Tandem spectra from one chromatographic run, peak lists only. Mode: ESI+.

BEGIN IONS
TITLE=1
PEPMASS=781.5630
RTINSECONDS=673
117.0947 653
173.1537 945
181.0782 653
305.8661 630
307.1499 738
487.3240 638
777.9587 653
779.0363 915
779.4858 999
779.5351 961
END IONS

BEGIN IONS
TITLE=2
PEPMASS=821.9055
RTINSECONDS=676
117.0934 31
181.0859 37
802.2283 130
802.5627 111
802.8973 105
803.2046 35
819.6002 34
821.9076 999
END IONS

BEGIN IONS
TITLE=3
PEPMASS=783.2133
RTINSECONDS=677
123.0399 9
173.1532 18
185.1372 14
271.1170 9
285.1357 9
293.1310 10
545.3634 9
764.5312 9
779.5071 17
783.2126 999
END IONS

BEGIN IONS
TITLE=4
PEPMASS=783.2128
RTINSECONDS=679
173.1535 22
175.1331 13
243.1715 10
291.1934 11
305.1742 9
371.2407 12
487.3326 9
781.5379 18
781.6215 13
783.2126 999
END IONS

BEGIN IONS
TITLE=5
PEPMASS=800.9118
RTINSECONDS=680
209.0780 440
253.1382 477
782.8723 999
783.2047 750
783.5555 864
783.8773 477
784.2142 559
797.5184 465
797.8547 612
798.5281 534
END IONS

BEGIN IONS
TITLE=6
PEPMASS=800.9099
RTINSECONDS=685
173.1537 417
185.1338 320
214.1542 444
782.8729 999
783.2159 559
783.5473 875
797.5299 397
797.8480 582
798.1372 320
798.1899 424
END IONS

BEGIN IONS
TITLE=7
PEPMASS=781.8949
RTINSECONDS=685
175.1421 500
209.0743 630
429.2819 458
778.7772 559
779.5210 999
779.9250 452
END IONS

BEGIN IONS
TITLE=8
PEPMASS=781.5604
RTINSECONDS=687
132.9867 705
184.8893 680
214.1510 967
233.1743 680
739.0037 672
778.2792 843
779.0663 680
779.2722 754
779.5448 983
781.5554 999
END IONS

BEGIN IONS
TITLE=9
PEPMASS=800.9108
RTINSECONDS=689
173.1538 754
181.0811 320
195.0030 366
231.1952 328
782.8663 701
783.2133 999
783.5418 535
797.5270 501
797.8344 305
798.6250 302
END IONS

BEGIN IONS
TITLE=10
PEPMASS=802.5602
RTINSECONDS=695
117.0935 13
173.1526 8
243.1726 11
783.2106 17
783.5454 29
783.8704 18
799.4907 10
800.0503 13
800.5923 14
802.5605 999
END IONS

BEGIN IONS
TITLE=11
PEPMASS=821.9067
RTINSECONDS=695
173.1540 32
802.2303 52
802.5746 40
802.8934 71
803.2305 30
803.8856 18
818.8561 15
821.9063 999
END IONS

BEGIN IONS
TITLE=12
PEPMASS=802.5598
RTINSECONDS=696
115.1117 8
164.0812 8
173.1553 18
782.8754 20
783.2098 15
783.5494 18
783.8972 8
800.0433 13
800.5970 19
802.5596 999
END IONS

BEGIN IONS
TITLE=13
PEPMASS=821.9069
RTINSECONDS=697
343.1750 12
802.2206 49
802.5601 64
802.8951 50
803.2271 42
804.5566 12
817.8660 12
818.1979 16
819.5854 14
821.9074 999
END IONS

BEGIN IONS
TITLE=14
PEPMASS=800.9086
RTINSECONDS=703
101.0961 325
173.1515 682
782.8746 650
783.2101 983
783.5500 999
797.2193 381
797.5222 650
797.8491 449
798.5079 417
END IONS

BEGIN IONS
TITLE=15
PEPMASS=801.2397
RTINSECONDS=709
137.0547 261
173.1528 314
185.1340 267
197.0795 283
214.1560 458
757.8641 267
782.8701 999
783.2076 713
799.0966 240
799.5428 470
END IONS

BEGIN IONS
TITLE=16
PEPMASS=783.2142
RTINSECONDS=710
117.0914 31
137.0561 28
165.0559 21
173.1546 22
197.0807 21
226.9531 26
281.1356 21
781.1842 25
781.5292 19
783.2117 999
END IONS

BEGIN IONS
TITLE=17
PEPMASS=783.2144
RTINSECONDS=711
197.0802 18
267.1199 20
311.1468 20
430.2823 19
780.1251 21
780.3368 19
783.2144 999
END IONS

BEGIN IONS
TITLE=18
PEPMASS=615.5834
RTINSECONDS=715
121.0617 50
132.9885 35
137.0604 54
158.9637 37
217.1030 67
223.0926 36
613.5546 58
615.5823 999
END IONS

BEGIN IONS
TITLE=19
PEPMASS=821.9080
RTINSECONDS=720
115.1135 8
173.1527 15
214.1547 7
685.4353 9
802.2260 32
802.5592 34
802.8925 30
803.2356 8
818.5634 9
821.9077 999
END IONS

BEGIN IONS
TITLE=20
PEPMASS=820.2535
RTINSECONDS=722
115.1121 513
173.1516 796
685.4410 532
802.2217 781
802.5647 925
802.8976 721
803.2279 902
816.8942 643
817.1912 689
817.5184 999
END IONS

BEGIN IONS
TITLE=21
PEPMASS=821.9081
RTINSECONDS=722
115.1118 9
173.1513 12
185.1354 9
779.9803 7
802.2333 25
802.5565 37
802.8996 22
818.5884 8
819.3450 6
821.9077 999
END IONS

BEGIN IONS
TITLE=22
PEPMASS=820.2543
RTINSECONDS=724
117.0902 329
173.1543 580
243.1783 271
802.2222 999
802.5616 931
802.8938 438
803.2230 309
816.3021 490
817.1832 451
817.5292 764
END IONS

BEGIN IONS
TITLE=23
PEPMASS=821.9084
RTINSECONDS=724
115.1100 14
173.1533 16
177.0891 7
214.1563 10
802.2306 17
802.5657 37
802.8978 19
803.2348 16
803.5697 13
821.9067 999
END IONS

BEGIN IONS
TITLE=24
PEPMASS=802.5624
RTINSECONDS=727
173.1516 13
193.0811 10
214.1532 15
783.2078 15
783.5429 11
783.8801 10
799.5688 8
800.0271 9
800.5807 16
802.5603 999
END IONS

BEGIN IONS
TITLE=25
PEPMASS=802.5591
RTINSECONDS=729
64.9792 10
115.1119 13
173.1526 12
181.0797 9
783.2206 12
783.5486 8
800.5733 18
801.0391 8
802.5590 999
END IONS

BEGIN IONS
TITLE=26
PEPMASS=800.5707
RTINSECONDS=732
123.0404 793
173.1519 793
181.0827 588
211.0943 749
781.5303 632
796.7927 691
797.5275 588
797.5878 999
797.8455 602
798.0235 602
END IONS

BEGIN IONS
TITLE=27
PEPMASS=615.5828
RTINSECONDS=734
123.0406 52
223.0960 70
239.1304 55
311.1789 51
367.1481 51
613.3278 53
613.4249 103
615.5816 999
END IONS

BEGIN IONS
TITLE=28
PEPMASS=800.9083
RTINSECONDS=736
173.1554 999
185.1338 584
231.1947 526
757.5302 502
797.2900 444
797.5033 520
END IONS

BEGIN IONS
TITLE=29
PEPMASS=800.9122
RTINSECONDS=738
173.1516 999
231.1963 472
797.5704 638
797.8463 444
END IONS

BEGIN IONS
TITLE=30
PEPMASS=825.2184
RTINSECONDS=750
802.5620 48
821.5727 434
821.9073 999
822.2418 692
822.5748 431
822.9111 175
823.2441 65
END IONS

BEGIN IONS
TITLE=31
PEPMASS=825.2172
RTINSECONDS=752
802.5623 47
802.8954 35
821.5726 449
821.9070 999
822.2417 737
822.5751 510
822.9101 179
823.2420 47
823.5785 34
END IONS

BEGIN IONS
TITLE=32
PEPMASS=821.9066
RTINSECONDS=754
115.1120 5
173.1549 12
785.0880 6
802.2267 26
802.5630 27
802.7028 6
802.8925 15
803.2340 10
817.5833 6
821.9063 999
END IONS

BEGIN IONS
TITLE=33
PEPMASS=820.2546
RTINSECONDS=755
115.1114 264
185.1347 645
214.1558 344
802.2254 999
802.5619 950
802.9036 649
803.2327 274
816.5670 320
816.8818 501
818.5952 304
END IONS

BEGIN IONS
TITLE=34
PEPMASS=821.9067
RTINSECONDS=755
115.1109 11
173.1524 10
243.1792 6
272.1961 6
387.2828 5
802.2263 26
802.5652 33
802.8966 17
803.2318 8
821.9059 999
END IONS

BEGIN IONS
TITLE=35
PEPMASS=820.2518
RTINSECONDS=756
173.1516 351
233.1746 141
408.2863 131
466.3274 153
802.2250 578
802.5529 999
802.8931 537
803.2239 235
817.2064 196
817.8705 196
END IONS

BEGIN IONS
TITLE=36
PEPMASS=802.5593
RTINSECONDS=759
158.9626 7
173.1542 10
231.1936 7
311.2190 6
728.0158 6
782.7772 7
799.7816 6
800.2896 11
802.5595 999
END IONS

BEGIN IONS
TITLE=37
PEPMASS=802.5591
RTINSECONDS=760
117.0919 6
289.2389 6
800.0905 7
800.5658 10
802.5589 999
END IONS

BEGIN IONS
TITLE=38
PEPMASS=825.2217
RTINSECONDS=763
802.2244 30
802.5627 39
821.5743 465
821.9066 999
822.2413 699
822.5759 457
822.9104 180
823.2427 67
END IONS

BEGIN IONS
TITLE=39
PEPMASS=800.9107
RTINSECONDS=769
185.1345 496
226.9527 999
797.2915 694
797.5437 490
798.3120 719
END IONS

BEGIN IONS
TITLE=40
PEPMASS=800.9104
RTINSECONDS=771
231.1914 999
797.5164 831
END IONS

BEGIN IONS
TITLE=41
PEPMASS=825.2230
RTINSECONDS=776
802.2228 32
802.5555 37
821.5717 473
821.9058 999
822.2411 706
822.5757 425
822.9083 188
823.2457 62
823.5792 31
END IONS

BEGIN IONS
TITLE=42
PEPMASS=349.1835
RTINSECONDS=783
293.1313 50
347.1662 120
349.1829 999
END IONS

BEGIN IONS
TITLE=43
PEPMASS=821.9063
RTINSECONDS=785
123.0406 8
173.1544 13
185.1324 8
214.1558 7
802.2265 24
802.5580 19
802.8913 18
803.2303 8
819.5680 10
821.9060 999
END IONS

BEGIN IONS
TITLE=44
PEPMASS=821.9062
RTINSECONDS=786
173.1515 14
198.9729 7
216.9195 9
226.9485 17
802.2267 17
802.5657 24
802.8887 15
803.2255 7
819.5239 9
821.9064 999
END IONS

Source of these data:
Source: Homo sapiens
Mass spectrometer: maXis
Study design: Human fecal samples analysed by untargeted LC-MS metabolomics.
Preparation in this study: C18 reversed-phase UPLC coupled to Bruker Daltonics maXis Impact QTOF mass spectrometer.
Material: feces
Method: C18 reversed-phase UPLC, Bruker maXis Impact QTOF
Title: ONR - Human- QTOF
Accession: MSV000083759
